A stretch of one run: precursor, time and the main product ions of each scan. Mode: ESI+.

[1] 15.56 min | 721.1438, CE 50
{767.4468, 69}, {956.9860, 84}, {1005.8428, 65}, {1987.5264, 74}, {4792.5488, 100}

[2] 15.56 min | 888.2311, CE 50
{1316.9359, 80}, {2467.1545, 100}

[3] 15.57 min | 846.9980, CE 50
{453.6670, 72}, {465.9396, 64}, {654.3597, 80}, {772.4125, 71}, {842.9057, 100}

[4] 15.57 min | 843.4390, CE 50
{611.3257, 48}, {628.6312, 48}, {654.3605, 100}, {767.4357, 78}

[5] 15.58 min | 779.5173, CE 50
{1063.1915, 76}, {2532.8196, 92}, {4855.2847, 100}

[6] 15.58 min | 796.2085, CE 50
{429.8856, 89}, {767.4490, 100}

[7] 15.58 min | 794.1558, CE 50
{84.0807, 64}, {110.0714, 100}, {120.0808, 60}, {129.1013, 75}, {131.0865, 67}, {350.8372, 57}, {481.9367, 59}, {659.9811, 68}

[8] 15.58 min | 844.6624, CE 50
{427.2518, 100}

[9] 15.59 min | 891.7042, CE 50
{654.3605, 88}, {655.3568, 70}, {767.4418, 100}, {768.4392, 57}, {888.8341, 66}

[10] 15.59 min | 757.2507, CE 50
{467.1868, 40}, {553.3134, 49}, {654.3621, 100}, {660.1243, 32}, {695.3802, 38}, {708.3574, 34}, {722.9349, 29}, {729.3925, 30}

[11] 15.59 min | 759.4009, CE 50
{518.8130, 97}, {531.0948, 100}

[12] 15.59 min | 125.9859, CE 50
{84.9599, 55}, {85.0764, 46}, {108.0446, 100}

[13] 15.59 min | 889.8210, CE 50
{443.8686, 58}, {467.1893, 72}, {625.8221, 61}, {654.3557, 100}, {767.4350, 79}

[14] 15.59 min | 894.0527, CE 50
{484.2813, 69}, {654.3516, 100}, {665.3847, 73}, {767.4512, 71}

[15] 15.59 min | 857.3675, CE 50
{410.5656, 95}, {648.3420, 100}, {669.3248, 97}

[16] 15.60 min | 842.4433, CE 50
{553.3100, 74}, {639.1637, 72}, {654.3563, 95}, {767.4324, 100}

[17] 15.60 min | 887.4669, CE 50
{110.0716, 100}, {129.1023, 35}, {625.4864, 22}, {883.6976, 23}

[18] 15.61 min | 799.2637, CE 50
{485.2713, 50}, {654.3626, 100}, {655.3619, 78}, {698.6673, 51}, {767.4456, 75}, {772.4241, 54}

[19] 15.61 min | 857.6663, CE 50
{1411.5011, 90}, {1541.7036, 86}, {3896.5938, 95}, {5921.1372, 100}

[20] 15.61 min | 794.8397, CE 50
{84.0805, 100}, {145.7189, 77}, {222.8747, 77}

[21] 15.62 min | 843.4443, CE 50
{447.6654, 66}, {654.3664, 100}, {656.3596, 68}, {756.4139, 70}, {767.4419, 91}

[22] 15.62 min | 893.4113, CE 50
{441.1924, 61}, {553.3075, 62}, {654.3513, 75}, {656.3715, 51}, {687.9235, 42}, {734.4294, 47}, {749.4481, 52}, {767.4471, 100}, {770.5119, 46}, {772.4235, 52}, {807.4191, 52}, {829.4615, 53}

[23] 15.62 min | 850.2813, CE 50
{767.4421, 100}

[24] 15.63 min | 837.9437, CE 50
{110.0715, 100}, {120.0803, 44}, {129.1016, 35}, {278.3123, 33}, {396.4323, 29}, {421.7086, 32}, {452.7793, 33}, {768.3599, 30}, {821.0007, 30}

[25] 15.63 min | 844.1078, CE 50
{553.3122, 46}, {654.3615, 100}, {767.4471, 82}, {768.4528, 48}, {790.7576, 50}, {807.4251, 62}

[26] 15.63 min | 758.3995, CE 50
{754.2516, 100}

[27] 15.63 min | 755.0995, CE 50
{82.1060, 88}, {179.1949, 100}, {231.7535, 97}, {243.9422, 92}, {428.0832, 96}, {438.7615, 94}

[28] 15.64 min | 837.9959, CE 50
{94.1618, 41}, {95.8150, 43}, {110.0710, 100}, {169.5821, 48}, {192.4504, 48}, {228.4366, 48}, {374.4877, 50}

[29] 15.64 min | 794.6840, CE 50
{469.0981, 89}, {732.0972, 100}

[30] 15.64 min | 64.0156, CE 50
{46.1859, 100}, {54.9516, 86}

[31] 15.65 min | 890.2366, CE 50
{441.1905, 23}, {445.2106, 26}, {467.1882, 25}, {484.2869, 24}, {524.2444, 28}, {528.2462, 19}, {538.2241, 21}, {553.3095, 50}, {554.2877, 23}, {621.3462, 22}, {637.3392, 28}, {654.3566, 92}, {655.3600, 27}, {749.4413, 24}, {767.4436, 100}, {768.4451, 39}, {772.4268, 39}, {773.4267, 19}, {795.4160, 19}, {813.4253, 31}, {820.4771, 29}, {866.5076, 31}

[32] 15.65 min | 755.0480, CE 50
{126.9723, 74}, {185.9857, 72}, {322.5751, 77}, {457.4965, 72}, {493.6348, 100}

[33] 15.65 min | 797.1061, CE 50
{400.1596, 25}, {417.2132, 25}, {467.1924, 40}, {524.2444, 24}, {528.2418, 18}, {538.2250, 31}, {553.3096, 40}, {613.3412, 18}, {637.3182, 20}, {654.3608, 100}, {655.3632, 35}, {656.3724, 22}, {664.3475, 23}, {693.3705, 25}, {699.8824, 18}, {749.4399, 19}, {750.4286, 24}, {767.4395, 96}, {768.4523, 33}, {772.4254, 27}, {793.4205, 28}, {795.4061, 22}

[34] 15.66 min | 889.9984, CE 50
{400.1632, 19}, {405.2202, 24}, {453.2106, 24}, {467.1898, 27}, {476.2657, 23}, {524.2493, 25}, {541.2712, 23}, {593.3346, 34}, {654.3613, 65}, {708.3770, 26}, {750.4313, 25}, {767.4439, 100}, {768.4500, 24}, {772.4115, 38}, {772.9345, 34}, {795.4165, 22}, {813.4161, 36}, {820.4943, 41}, {866.5264, 33}, {886.1108, 31}

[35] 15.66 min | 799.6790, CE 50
{401.1694, 43}, {467.1825, 56}, {524.2441, 49}, {537.2658, 43}, {581.3153, 53}, {621.3447, 44}, {654.3597, 98}, {750.4401, 67}, {767.4465, 100}, {768.4439, 46}, {786.3930, 41}

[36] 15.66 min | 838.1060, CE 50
{110.0713, 100}, {129.1027, 46}, {146.0093, 34}, {165.8189, 34}, {360.9173, 40}, {396.3747, 34}, {456.0246, 36}, {456.4938, 38}

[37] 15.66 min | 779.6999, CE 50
{525.7874, 90}, {646.3185, 100}

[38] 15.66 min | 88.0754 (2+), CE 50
{40.6193, 7}, {43.0178, 14}, {51.9458, 10}, {68.8422, 8}, {70.0650, 41}, {73.0910, 10}, {79.6351, 9}, {88.0755, 100}, {96.4918, 8}, {120.1500, 10}, {167.4970, 8}

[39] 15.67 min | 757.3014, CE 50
{400.1675, 31}, {412.2198, 22}, {467.1898, 42}, {484.2990, 25}, {524.2469, 28}, {553.3075, 34}, {637.3270, 40}, {654.3578, 100}, {655.3635, 35}, {699.8976, 33}, {753.3058, 35}

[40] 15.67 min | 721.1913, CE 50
{540.4485, 100}

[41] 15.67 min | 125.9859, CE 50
{40.5185, 43}, {41.2986, 41}, {45.7360, 43}, {49.6660, 46}, {60.6892, 51}, {108.0445, 100}

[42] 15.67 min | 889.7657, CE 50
{553.3132, 100}, {726.3672, 74}, {767.4436, 67}

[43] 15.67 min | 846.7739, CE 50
{610.1616, 100}, {627.8654, 82}, {661.8494, 90}, {767.4487, 90}

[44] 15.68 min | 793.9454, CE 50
{84.0808, 100}, {110.0305, 39}, {110.0713, 72}, {602.2083, 39}

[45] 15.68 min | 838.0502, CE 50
{110.0711, 100}, {188.9103, 46}, {199.9363, 62}, {341.9160, 52}, {448.1933, 62}

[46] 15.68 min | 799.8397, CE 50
{654.3572, 72}, {767.4520, 100}

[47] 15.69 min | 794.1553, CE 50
{84.0806, 100}, {86.0966, 99}, {102.9045, 83}, {110.0712, 97}, {120.0813, 77}, {131.8520, 63}, {174.7886, 72}

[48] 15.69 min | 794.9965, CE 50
{110.0713, 100}, {261.4051, 48}, {470.9918, 47}

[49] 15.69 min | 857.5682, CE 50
{1478.0249, 98}, {1591.9056, 100}

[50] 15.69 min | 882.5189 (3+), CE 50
{201.4063, 77}, {228.4200, 75}, {237.1334, 97}, {528.2752, 100}, {658.1603, 83}, {859.4601, 71}, {1364.5364, 80}, {1807.6891, 82}

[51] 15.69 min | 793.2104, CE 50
{115.1084, 100}, {228.2574, 100}, {268.1622, 86}, {454.1100, 87}, {456.1822, 86}, {709.9496, 97}

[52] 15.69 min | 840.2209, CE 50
{569.2806, 100}

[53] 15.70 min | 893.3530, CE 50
{546.2700, 32}, {554.3005, 57}, {654.3571, 55}, {655.3691, 36}, {670.3411, 34}, {749.4420, 35}, {762.4222, 34}, {767.4411, 100}, {772.9285, 47}, {789.5580, 36}

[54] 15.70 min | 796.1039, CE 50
{427.9265, 93}, {428.2975, 91}, {480.7438, 74}, {514.8021, 98}, {527.0762, 86}, {567.9655, 81}, {620.5471, 100}, {629.1824, 79}, {666.1826, 84}, {677.2512, 80}, {684.0017, 86}, {694.4722, 83}, {733.7422, 79}, {738.2842, 83}, {779.0406, 77}, {784.6785, 89}, {785.1545, 85}

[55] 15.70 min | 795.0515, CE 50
{147.8908, 100}, {393.7351, 92}, {430.7095, 95}, {490.5183, 99}

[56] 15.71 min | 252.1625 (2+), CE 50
{62.6567, 17}, {84.0807, 100}, {100.0758, 17}, {100.5402, 13}, {117.1026, 34}, {132.5274, 13}, {134.8880, 12}, {135.5463, 13}, {183.1497, 15}, {211.3158, 12}, {214.8509, 13}, {228.4172, 24}, {286.9550, 14}, {453.4467, 13}

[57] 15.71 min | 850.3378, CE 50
{553.8266, 87}, {845.0105, 100}

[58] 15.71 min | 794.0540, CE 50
{133.0335, 91}, {142.0408, 82}, {153.0719, 81}, {220.2220, 100}, {350.1687, 77}, {633.7459, 77}

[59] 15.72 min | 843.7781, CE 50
{467.1823, 30}, {553.3088, 39}, {582.2911, 32}, {620.8527, 31}, {653.3444, 33}, {654.3603, 100}, {767.4462, 96}, {768.4336, 39}, {772.4136, 30}, {772.9052, 41}, {817.9169, 42}

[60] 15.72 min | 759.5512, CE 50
{654.3564, 100}, {756.0594, 96}

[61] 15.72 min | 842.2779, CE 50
{649.3938, 51}, {654.3604, 61}, {733.4120, 89}, {767.4484, 100}, {831.4747, 76}

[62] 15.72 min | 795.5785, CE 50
{545.0779, 100}, {545.4565, 95}

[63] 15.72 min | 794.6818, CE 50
{86.0963, 38}, {102.8714, 48}, {110.0711, 100}, {110.1452, 36}, {120.0806, 41}, {169.0036, 55}, {251.1298, 36}, {388.6972, 45}

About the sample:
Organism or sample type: Homo sapiens (uninfected)
MS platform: Thermo Orbitrap Exploris 240
Time: 8 h
Health: uninfected
Material: red blood cells
Dose: 41 µM
Run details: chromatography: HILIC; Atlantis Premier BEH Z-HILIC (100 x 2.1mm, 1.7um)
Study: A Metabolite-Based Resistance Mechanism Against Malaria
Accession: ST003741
